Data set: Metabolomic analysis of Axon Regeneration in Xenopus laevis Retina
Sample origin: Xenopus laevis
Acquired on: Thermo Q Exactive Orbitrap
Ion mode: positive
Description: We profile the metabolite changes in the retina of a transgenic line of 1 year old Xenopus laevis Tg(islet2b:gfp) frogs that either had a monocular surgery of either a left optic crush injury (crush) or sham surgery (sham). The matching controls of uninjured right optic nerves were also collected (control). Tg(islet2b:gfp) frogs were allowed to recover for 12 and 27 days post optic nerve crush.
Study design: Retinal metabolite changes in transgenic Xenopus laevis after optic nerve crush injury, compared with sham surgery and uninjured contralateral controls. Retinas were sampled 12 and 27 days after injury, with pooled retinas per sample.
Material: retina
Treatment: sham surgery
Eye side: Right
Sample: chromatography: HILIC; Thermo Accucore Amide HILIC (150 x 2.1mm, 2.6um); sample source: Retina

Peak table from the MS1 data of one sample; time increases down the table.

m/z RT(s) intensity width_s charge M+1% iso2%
114.1277 148 4.0e5 3 - - -
119.0853 148 4.0e5 3 - - -
111.0554 148 4.0e5 5 - - -
536.6113 148 3.9e5 3 - - -
625.3904 148 3.9e5 3 1 56 -
190.0858 148 3.9e5 3 - - -
123.0552 148 3.9e5 5 - - -
250.2007 148 3.8e5 5 - - -
193.1332 148 3.8e5 5 - - -
252.1435 148 3.8e5 7 - - -
101.1075 148 3.8e5 3 - - -
786.4744 148 3.7e5 3 - - -
449.3472 148 3.7e5 3 - - -
242.2470 148 3.7e5 3 - - -
255.1560 148 3.7e5 7 - - -
244.1901 148 3.7e5 3 - - -
405.2599 148 3.7e5 3 - - -
506.3229 148 3.6e5 3 - - -
97.0763 148 3.6e5 4 - - -
516.3877 148 3.6e5 3 - - -
465.2601 148 3.6e5 3 - - -
391.1922 148 3.6e5 5 - - -
254.2834 148 3.6e5 3 - - -
400.3047 148 3.5e5 5 - - -
129.1385 148 3.5e5 3 - - -
202.1796 148 3.5e5 3 - - -
328.3199 148 3.4e5 3 - - -
428.2572 148 3.4e5 3 - - -
272.2939 148 3.4e5 3 - - -
174.1484 148 3.3e5 3 - - -
405.0520 148 3.3e5 3 - - -
696.4356 148 3.3e5 5 - - -
479.0942 148 3.3e5 3 - - -
483.1639 148 3.2e5 4 - - -
193.1809 148 3.2e5 3 - - -
155.1175 148 3.1e5 3 - - -
570.4556 148 3.0e5 4 - - -
90.9770 148 3.0e5 6 - - -
416.2840 148 3.0e5 4 - - -
200.2004 148 3.0e5 3 - - -
186.1848 148 3.0e5 3 - - -
340.2569 148 3.0e5 3 - - -
340.3563 148 2.9e5 3 - - -
173.1070 148 2.9e5 5 - - -
276.2680 148 2.9e5 3 - - -
155.1538 148 2.8e5 3 - - -
156.0417 148 2.8e5 6 - - -
512.4143 148 2.8e5 3 - - -
424.3618 148 2.8e5 6 - - -
106.0653 148 2.8e5 3 - - -
495.0889 148 2.8e5 4 - - -
434.2655 148 2.7e5 6 - - -
134.0960 148 2.7e5 3 - - -
200.2367 148 2.7e5 7 - - -
206.1018 148 2.6e5 5 - - -
511.0840 148 2.6e5 3 - - -
394.3517 148 2.6e5 5 - - -
172.9793 148 2.6e5 4 - - -
91.0536 148 2.6e5 3 - - -
277.0771 148 2.6e5 3 - - -
82.0530 148 2.5e5 6 - - -
303.1408 148 2.5e5 7 - - -
212.2004 148 2.4e5 7 - - -
122.0964 148 2.4e5 3 - - -
429.3174 148 2.4e5 4 - - -
144.1380 148 2.4e5 3 - - -
334.2861 148 2.3e5 5 - - -
376.3560 148 2.3e5 3 - - -
614.4818 148 2.2e5 6 - - -
356.3149 148 2.2e5 3 - - -
389.2497 148 2.2e5 3 - - -
114.0662 148 2.1e5 3 - - -
362.3041 148 2.1e5 5 - - -
473.3655 148 2.1e5 9 - - -
336.2732 148 2.1e5 4 - - -
496.0925 148 2.1e5 5 - - -
462.2965 148 2.1e5 6 - - -
222.1694 148 2.1e5 5 - - -
569.3128 148 2.0e5 4 - - -
336.2423 148 2.0e5 6 - - -
477.3417 148 2.0e5 3 - - -
330.2264 148 1.9e5 5 - - -
108.0809 148 1.9e5 5 - - -
289.1402 148 1.9e5 3 - - -
429.3715 148 1.8e5 7 - - -
97.0399 148 1.8e5 7 - - -
317.0482 148 1.8e5 5 - - -
399.3069 148 1.8e5 5 - - -
487.3589 148 1.8e5 7 - - -
459.3276 148 1.8e5 4 - - -
474.2900 148 1.8e5 6 - - -
116.1434 148 1.8e5 3 - - -
556.4398 148 1.8e5 4 - - -
403.1922 148 1.8e5 8 - - -
438.5021 148 1.8e5 3 - - -
230.2472 148 1.7e5 6 - - -
286.3096 148 1.7e5 6 - - -
560.4139 148 1.6e5 5 - - -
240.9664 148 1.6e5 3 - - -
460.3098 148 1.6e5 5 - - -
498.3984 148 1.6e5 3 - - -
354.2838 148 1.6e5 6 - - -
380.3359 148 1.6e5 6 - - -
213.1381 148 1.5e5 9 - - -
90.0917 148 1.5e5 8 - - -
550.6265 148 1.5e5 5 - - -
557.1777 148 1.5e5 9 - - -
632.4935 156 2.1e5 5 - - -
324.1502 157 1.3e6 8 1 28 -
132.1017 157 1.2e6 5 - - -
476.3052 157 1.1e6 8 1 26 -
488.3567 157 1.0e6 7 1 28 -
203.1749 157 8.9e5 5 - - -
139.1226 157 8.7e5 5 - - -
69.0453 157 8.5e5 5 - - -
81.0452 157 8.3e5 5 - - -
103.0949 157 8.2e5 6 - - -
520.3312 157 7.7e5 8 1 23 -
654.3960 157 7.6e5 7 1 36 35
100.1123 157 7.3e5 5 - - -
522.3178 157 6.9e5 7 1 30 36
75.1003 157 6.9e5 5 - - -
388.3925 157 6.8e5 5 1 25 -
102.1279 157 6.6e5 5 - - -
123.0790 157 6.5e5 5 - - -
328.2319 157 5.6e5 5 1 13 -
111.0917 157 5.3e5 5 - - -
196.2055 157 4.4e5 8 - - -
126.1276 157 4.4e5 5 - - -
195.1487 157 4.0e5 8 - - -
182.1899 157 3.8e5 8 - - -
127.1228 157 3.7e5 7 - - -
94.0654 157 3.7e5 8 - - -
752.5132 157 3.1e5 8 1 43 -
240.1799 157 3.0e5 8 - - -
387.0859 157 2.9e5 8 - - -
372.2581 157 2.8e5 7 - - -
576.4311 157 2.8e5 7 1 41 -
97.0763 157 2.7e5 5 - - -
428.2572 157 2.7e5 7 1 42 -
220.0897 157 2.6e5 6 - - -
101.1076 157 2.6e5 7 - - -
108.0809 157 2.4e5 5 - - -
90.9770 157 2.3e5 6 - - -
166.0720 157 2.3e5 6 - - -
342.2628 157 2.2e5 6 - - -
150.1274 157 2.2e5 5 - - -
449.3471 157 2.1e5 8 - - -
228.2316 157 2.0e5 7 - - -
594.2958 157 2.0e5 6 - - -
334.2862 157 1.9e5 8 - - -
193.1331 157 1.8e5 8 - - -
213.2319 157 1.6e5 5 - - -
296.2423 157 1.6e5 8 - - -
200.2003 157 1.5e5 5 - - -
506.3231 157 1.5e5 5 - - -
140.0679 157 1.5e5 6 - - -
134.0960 157 1.5e5 8 - - -
228.2680 158 1.5e6 8 1 13 -
273.1664 158 1.5e6 5 1 16 -
620.4350 158 1.4e6 8 1 32 -
365.1561 158 1.3e6 5 - - -
318.2782 158 1.3e6 7 1 20 -
349.1821 158 1.3e6 5 1 15 -
95.0607 158 1.2e6 5 - - -
610.3698 158 1.2e6 5 1 29 25
118.0862 158 1.1e6 7 - - -
348.3250 158 1.1e6 8 1 22 -
270.3147 158 1.1e6 7 1 21 -
321.1300 158 1.1e6 5 - - -
155.1441 158 1.1e6 5 - - -
359.2214 158 1.0e6 5 - - -
553.3122 158 1.0e6 5 1 25 -
566.3438 158 1.0e6 6 1 28 29
87.0921 158 1.0e6 5 - - -
597.3381 158 1.0e6 5 1 42 -
277.1132 158 1.0e6 5 1 15 -
664.4610 158 1.0e6 8 1 37 -
409.1821 158 9.7e5 5 - - -
118.1226 158 9.7e5 5 - - -
141.1383 158 9.7e5 8 1 10 -
393.2082 158 9.6e5 5 1 17 -
242.2835 158 9.5e5 7 1 16 -
314.3043 158 9.2e5 7 1 25 -
453.2082 158 9.2e5 5 - - -
354.4083 158 9.1e5 7 1 25 -
296.2939 158 9.1e5 5 1 14 -
641.3643 158 8.7e5 5 1 23 -
342.3356 158 8.6e5 5 1 26 -
116.1070 158 8.3e5 5 - - -
493.3120 158 8.2e5 5 1 28 -
313.3203 158 8.0e5 8 1 19 -
312.2887 158 8.0e5 7 1 18 -
180.0585 158 8.0e5 5 - - -
374.3405 158 7.9e5 7 1 26 -
270.2783 158 7.8e5 5 1 22 -
698.4220 158 7.6e5 7 1 42 17
336.2361 158 7.5e5 5 - - -
631.2991 158 7.2e5 5 1 34 31
212.1487 158 7.2e5 5 - - -
